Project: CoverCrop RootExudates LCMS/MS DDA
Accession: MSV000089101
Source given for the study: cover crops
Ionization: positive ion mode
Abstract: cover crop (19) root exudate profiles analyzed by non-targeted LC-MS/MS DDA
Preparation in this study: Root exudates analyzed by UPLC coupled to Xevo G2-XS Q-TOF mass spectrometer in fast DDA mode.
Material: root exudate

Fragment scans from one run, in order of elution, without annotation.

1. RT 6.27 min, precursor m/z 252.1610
strong (>30%): 124.114 107.088
medium (5-30%): 79.054 237.116 152.108 125.098 208.112 83.084 206.106 83.091 206.096 222.131 100.114 207.098 209.120 223.136 97.105 193.090

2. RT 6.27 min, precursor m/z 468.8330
strong (>30%): 114.092
medium (5-30%): 267.733 378.311 296.240 397.306 299.087 196.175 396.322 210.150 265.231 283.234 403.836 266.212 296.250 398.314 166.126 341.249 227.178

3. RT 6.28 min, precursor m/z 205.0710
strong (>30%): 203.086 190.077 202.079
medium (5-30%): 127.055 189.069 178.078 190.087 191.087 128.065 165.071
weak (<5%): 178.088 179.085 166.080

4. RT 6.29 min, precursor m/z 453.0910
strong (>30%): 305.100 149.023 265.108 207.066 247.058
medium (5-30%): 306.100 287.091
weak (<5%): 248.065 150.027 266.112

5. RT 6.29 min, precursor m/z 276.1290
strong (>30%): 177.055 145.029
medium (5-30%): 117.034
weak (<5%): 178.057 149.063 93.074

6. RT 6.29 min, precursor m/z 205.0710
strong (>30%): 203.086 190.080 202.078
medium (5-30%): 189.071 178.077 127.059 127.050 191.082 128.062 179.086 165.065 165.072
weak (<5%): 177.077 178.090

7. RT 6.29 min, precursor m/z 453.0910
strong (>30%): 305.099 149.023 265.108 207.066 247.058
medium (5-30%): 306.105
weak (<5%): 266.110 287.088

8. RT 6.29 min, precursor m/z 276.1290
strong (>30%): 145.029 177.055
medium (5-30%): 117.034 178.060
weak (<5%): 89.043 119.084 178.051

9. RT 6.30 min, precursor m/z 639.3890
strong (>30%): 639.393
weak (<5%): 518.328 114.090 580.938 631.761 245.258 622.412 611.955 447.101 612.440 595.283 551.278 508.865 572.357 631.462 425.853 621.384 304.111

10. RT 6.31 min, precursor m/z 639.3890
strong (>30%): 639.394
weak (<5%): 630.394 622.507 201.170 386.083 548.279 548.936 255.066 593.363 631.445 622.413 542.665 462.035 538.415 145.110 555.734 577.830 441.297

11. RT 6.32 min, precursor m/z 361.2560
strong (>30%): 279.208 197.131 179.117
medium (5-30%): 280.210
weak (<5%): 261.202

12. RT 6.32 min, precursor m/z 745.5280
strong (>30%): 421.078 705.238 601.202 411.101 738.373 277.096 406.257 648.146 468.289 343.154 520.324 526.212 335.179 221.108 624.930 275.150 678.032 741.788

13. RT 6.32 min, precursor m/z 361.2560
strong (>30%): 279.207 197.128 179.119
medium (5-30%): 280.206 261.200
weak (<5%): 261.189 180.121

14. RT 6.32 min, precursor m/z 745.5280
strong (>30%): 492.149 395.229 599.148 207.078 353.235 625.926 184.141 402.226 633.655 86.060 705.316 531.143 623.260 517.217 597.418 652.951 251.172 280.105

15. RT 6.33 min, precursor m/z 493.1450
strong (>30%): 265.107
medium (5-30%): 207.065 229.069 266.112

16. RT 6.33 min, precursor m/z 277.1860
strong (>30%): 201.045 91.056 133.105 93.068 107.085 93.075 77.039
medium (5-30%): 105.070 81.071 124.094 79.052 107.045 95.087 135.118 119.085 248.147 235.110 141.130

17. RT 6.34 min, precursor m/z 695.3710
strong (>30%): 695.381
weak (<5%): 481.943

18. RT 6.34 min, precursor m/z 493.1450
strong (>30%): 265.107
medium (5-30%): 207.066 266.112 229.069

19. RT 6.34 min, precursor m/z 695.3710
strong (>30%): 440.765 582.432

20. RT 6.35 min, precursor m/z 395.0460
strong (>30%): 149.024 207.068
medium (5-30%): 229.047 171.007 171.018
weak (<5%): 279.064 229.063 208.069 121.034 355.168 114.098 149.105 185.055 230.049

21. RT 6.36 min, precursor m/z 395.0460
strong (>30%): 149.023 207.066 171.007 229.048
weak (<5%): 150.033 150.025 127.020 279.051 149.135 121.030 189.055 287.149 208.070 354.188 127.013 296.153

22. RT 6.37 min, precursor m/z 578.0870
strong (>30%): 207.065 411.039 149.024
medium (5-30%): 355.083 352.998 412.044 208.070
weak (<5%): 297.041

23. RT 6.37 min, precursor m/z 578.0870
strong (>30%): 207.066 411.038 149.024
medium (5-30%): 355.080 412.045 352.993
weak (<5%): 353.008 208.069 150.034

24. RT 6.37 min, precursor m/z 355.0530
strong (>30%): 297.041 149.025
medium (5-30%): 298.042 189.054
weak (<5%): 281.056 326.285 114.093 251.033

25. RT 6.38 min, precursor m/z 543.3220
strong (>30%): 461.264 485.303 403.226
medium (5-30%): 462.271 414.231 486.313 342.206 443.253 424.282 343.209
weak (<5%): 269.194 386.242 120.065

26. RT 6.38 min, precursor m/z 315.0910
strong (>30%): 264.153 235.113 279.173 250.135 236.119 233.115 249.124
medium (5-30%): 249.134 297.184 211.111 237.131 232.115 280.179 145.065 189.019 265.160 115.060 105.036

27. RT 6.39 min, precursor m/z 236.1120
strong (>30%): 221.121
medium (5-30%): 220.112 206.101 222.124 220.120 165.076
weak (<5%): 234.134

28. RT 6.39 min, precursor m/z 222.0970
strong (>30%): 207.103 207.112 206.094
medium (5-30%): 166.077 192.078 220.115 165.073 137.093 208.110 95.082 194.094 94.024 177.069 179.081 163.051 140.963 179.097 81.071

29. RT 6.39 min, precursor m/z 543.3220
strong (>30%): 461.267 485.312
medium (5-30%): 462.272 403.226 485.291 443.255 414.224 462.301 313.177 424.298 486.312 366.666 267.176 112.107 398.301 342.208
weak (<5%): 314.224 258.193

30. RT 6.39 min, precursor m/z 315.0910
strong (>30%): 279.176 235.115 264.150 233.118 250.136 236.115
medium (5-30%): 237.133 232.115 249.130 297.193 233.131 250.145 211.111 233.108 251.150 145.061 265.153 234.119

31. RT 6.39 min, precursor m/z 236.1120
strong (>30%): 221.120
medium (5-30%): 221.133 222.125 220.112 206.097
weak (<5%): 154.154 234.128

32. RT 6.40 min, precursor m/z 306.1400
strong (>30%): 148.040 230.117
medium (5-30%): 133.030 166.048 231.120 120.044
weak (<5%): 149.025 149.040

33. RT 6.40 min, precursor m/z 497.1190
strong (>30%): 251.092 193.050 149.024 265.108
medium (5-30%): 252.097 207.066
weak (<5%): 266.112 439.100 247.062 457.255 291.088 287.086

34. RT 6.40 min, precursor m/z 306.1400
strong (>30%): 148.040 230.118
medium (5-30%): 133.029 166.050 230.129 149.047 231.122

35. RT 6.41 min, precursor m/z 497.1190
strong (>30%): 251.092 193.050 265.108
medium (5-30%): 149.023 207.067 252.094 189.055
weak (<5%): 266.111 287.090 291.088

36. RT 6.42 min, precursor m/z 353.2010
strong (>30%): 91.060 144.085 270.109 297.160 142.088 273.189 242.199 244.152 280.147 138.059 201.059 293.268 119.086 233.097 317.738 318.178 109.100 113.111

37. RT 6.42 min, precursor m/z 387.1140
strong (>30%): 283.080 283.091
medium (5-30%): 247.170 148.987 287.148 287.139 284.082 114.089 255.082 114.095
weak (<5%): 347.098 196.173 288.205 181.996 235.121 198.159 215.125 138.122

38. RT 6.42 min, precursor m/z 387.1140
strong (>30%): 283.080
medium (5-30%): 114.095 247.175 287.152 148.983 148.993 287.141 225.043 284.077 261.124 268.216
weak (<5%): 248.170 306.179 370.287 326.284

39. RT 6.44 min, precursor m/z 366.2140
strong (>30%): 280.205 280.214
medium (5-30%): 281.213 219.101 292.210 265.139
weak (<5%): 179.107

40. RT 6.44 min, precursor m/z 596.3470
strong (>30%): 121.063 133.084 165.093 209.115 133.094 89.061 165.103
medium (5-30%): 473.880 131.073 385.154 90.068 121.078 588.446 229.054 175.101 385.230 89.051 433.197

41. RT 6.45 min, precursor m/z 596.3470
strong (>30%): 165.092 121.067 209.121 177.111 133.093 547.756 147.080 133.084
medium (5-30%): 198.117 89.066 579.326 466.363 131.072 451.400 113.075 281.080 89.058 207.083

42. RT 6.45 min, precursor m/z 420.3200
strong (>30%): 142.124
medium (5-30%): 112.111 243.211 402.337 149.023 403.340
weak (<5%): 207.174 133.100 201.165 261.222 207.065 112.122 189.162 173.133 304.769 143.124 114.091 197.116

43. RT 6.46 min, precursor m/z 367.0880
strong (>30%): 219.104
medium (5-30%): 282.259 285.170 251.137 179.112 235.139 220.113 281.214 307.183 307.217 141.093 251.156 303.190 209.168 258.086 293.191 163.071 133.099

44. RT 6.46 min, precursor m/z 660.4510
strong (>30%): 599.751 598.228 481.845 265.118 462.993 592.293 612.795 492.295 642.282 250.155 411.696 628.015 494.029 543.366 370.264 454.275 541.098 249.142

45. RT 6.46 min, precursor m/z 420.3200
strong (>30%): 142.124
medium (5-30%): 112.113 149.025 243.214 207.065 402.344 403.252 420.314 114.093 402.329 143.128 267.222 190.064
weak (<5%): 403.337 109.102 276.731 277.075 161.135

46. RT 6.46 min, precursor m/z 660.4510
strong (>30%): 609.915 265.115 550.443 397.210 594.111 474.888 602.207 194.054 383.090 424.992 302.136 427.280 243.069 383.199
medium (5-30%): 607.264 619.929 174.030 605.741

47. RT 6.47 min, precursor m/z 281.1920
strong (>30%): 100.040 182.117
medium (5-30%): 72.044
weak (<5%): 101.048 183.126

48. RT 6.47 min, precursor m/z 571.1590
strong (>30%): 372.274 467.292 265.108 231.060 536.231 297.048

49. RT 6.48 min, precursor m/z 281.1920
strong (>30%): 100.041 182.118
medium (5-30%): 83.092 183.122
weak (<5%): 224.143 72.051 82.037

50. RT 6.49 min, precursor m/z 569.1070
strong (>30%): 229.047 453.115 207.066
medium (5-30%): 454.116 413.128 230.056 479.141
weak (<5%): 363.066 403.113 208.070

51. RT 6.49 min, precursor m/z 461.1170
strong (>30%): 265.108
medium (5-30%): 207.066 266.111
weak (<5%): 197.044 149.024

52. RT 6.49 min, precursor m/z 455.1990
strong (>30%): 265.108
medium (5-30%): 207.065 267.118 207.077 149.024
weak (<5%): 211.092 211.103

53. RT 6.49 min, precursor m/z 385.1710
strong (>30%): 245.114 245.127 161.021 149.022
medium (5-30%): 247.172 149.031 231.182 367.103 124.085 207.089 221.100 168.084 367.092 148.119 219.066 344.153 174.112 207.057

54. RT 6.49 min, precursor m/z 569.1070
strong (>30%): 229.047 453.117 229.057 207.066
medium (5-30%): 454.124 413.125 149.026 208.074 171.005
weak (<5%): 403.096 354.244 363.065 479.128 551.140 230.055

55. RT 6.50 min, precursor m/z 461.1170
strong (>30%): 265.107
medium (5-30%): 207.065 266.111
weak (<5%): 149.024 189.055

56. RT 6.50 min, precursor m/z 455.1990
strong (>30%): 265.109
medium (5-30%): 207.065
weak (<5%): 189.055 211.098 149.028 266.111 421.145

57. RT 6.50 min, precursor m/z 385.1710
strong (>30%): 149.021 245.114 246.124 327.125 150.066 161.021 219.068
medium (5-30%): 115.096 100.116 303.180 180.067 367.082 95.091 241.191 368.230 336.244 171.085 98.093

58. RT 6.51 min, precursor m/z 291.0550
strong (>30%): 105.034 173.060
medium (5-30%): 107.087 121.101 95.086 149.137 135.119 93.070 81.072 105.070 185.099 119.087 163.147 111.047
weak (<5%): 109.097 133.102 91.053 109.103

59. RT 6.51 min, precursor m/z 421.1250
strong (>30%): 149.025 277.073 207.064 189.051
medium (5-30%): 189.060 247.100 150.027 278.081 112.120 248.108
weak (<5%): 129.059 335.122 247.088 190.065 335.108 150.036 190.056 171.006

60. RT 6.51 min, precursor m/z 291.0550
strong (>30%): 105.034 173.060
medium (5-30%): 107.086 185.098 95.086 135.116 163.159 111.043 121.107 163.148 149.133 121.099
weak (<5%): 119.087 109.101 93.069 77.040 123.122 93.076

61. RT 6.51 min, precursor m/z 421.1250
strong (>30%): 149.024 277.074 207.065 189.055
medium (5-30%): 247.098 191.072 335.125 335.104 278.077 133.029
weak (<5%): 150.028 233.096 112.114 197.116 265.098

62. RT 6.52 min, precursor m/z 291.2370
strong (>30%): 105.033 173.060
medium (5-30%): 107.087 95.086 106.037 93.071 121.107 81.075 121.099 111.044 105.072 185.096 109.101
weak (<5%): 119.090 149.132 147.117 77.040 135.116

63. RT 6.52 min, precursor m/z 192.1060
strong (>30%): 91.055 119.050
medium (5-30%): 121.030 92.058 149.023 120.052 178.077 151.059
weak (<5%): 121.040 151.050 100.075 178.092 123.093 178.028

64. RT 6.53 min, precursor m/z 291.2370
strong (>30%): 105.035
medium (5-30%): 173.059 135.117 107.086 121.104 95.087 109.103 106.037 203.107
weak (<5%): 174.068 93.071 149.130 91.055 119.087 77.041 185.094 107.094 123.115

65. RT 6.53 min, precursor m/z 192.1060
strong (>30%): 91.054 119.048
medium (5-30%): 165.073 149.024 120.051 121.027 151.055
weak (<5%): 150.048 92.058 152.056

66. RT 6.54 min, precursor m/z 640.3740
strong (>30%): 133.087 209.116 165.089 177.113 121.068 265.112 209.126 89.063 640.383
medium (5-30%): 207.063 133.094 165.095 585.729 309.199 121.062 175.098 221.138 502.263

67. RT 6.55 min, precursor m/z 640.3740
strong (>30%): 133.089 166.099 121.065 89.060 265.115 265.105 209.124 177.120 429.288 210.120
medium (5-30%): 134.092 213.093 142.085 191.116 265.166 385.235 536.324 619.425

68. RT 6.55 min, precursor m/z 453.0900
strong (>30%): 229.047 207.066 149.024
medium (5-30%): 171.003 230.051
weak (<5%): 171.014 305.107

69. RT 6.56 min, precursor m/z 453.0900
strong (>30%): 229.047 207.066 149.024
medium (5-30%): 305.099 171.003 230.059 171.013 265.114 208.069
weak (<5%): 265.101 337.172 305.109 247.062 208.078

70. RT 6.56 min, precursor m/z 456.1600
strong (>30%): 265.107 207.066
medium (5-30%): 266.113 149.026 277.071 189.053
weak (<5%): 421.161 208.073 335.117

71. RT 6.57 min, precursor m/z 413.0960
strong (>30%): 149.024 207.066
medium (5-30%): 297.041 189.053 208.071 114.091
weak (<5%): 355.082 265.106

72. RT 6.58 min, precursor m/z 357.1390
strong (>30%): 317.222 317.235 114.091 317.172 118.070 165.061 115.098 258.191 194.043 317.204 304.174 201.166 256.132 315.191 57.075 97.006 173.104 175.152

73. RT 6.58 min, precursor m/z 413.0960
strong (>30%): 149.024 207.066
medium (5-30%): 189.056 297.043
weak (<5%): 114.092

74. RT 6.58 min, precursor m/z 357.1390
strong (>30%): 317.222 114.091 321.174 114.096 115.099 222.091 163.115 317.211
medium (5-30%): 289.176 100.081 208.139 257.236 257.886 229.135 316.165 322.187 326.046 212.113
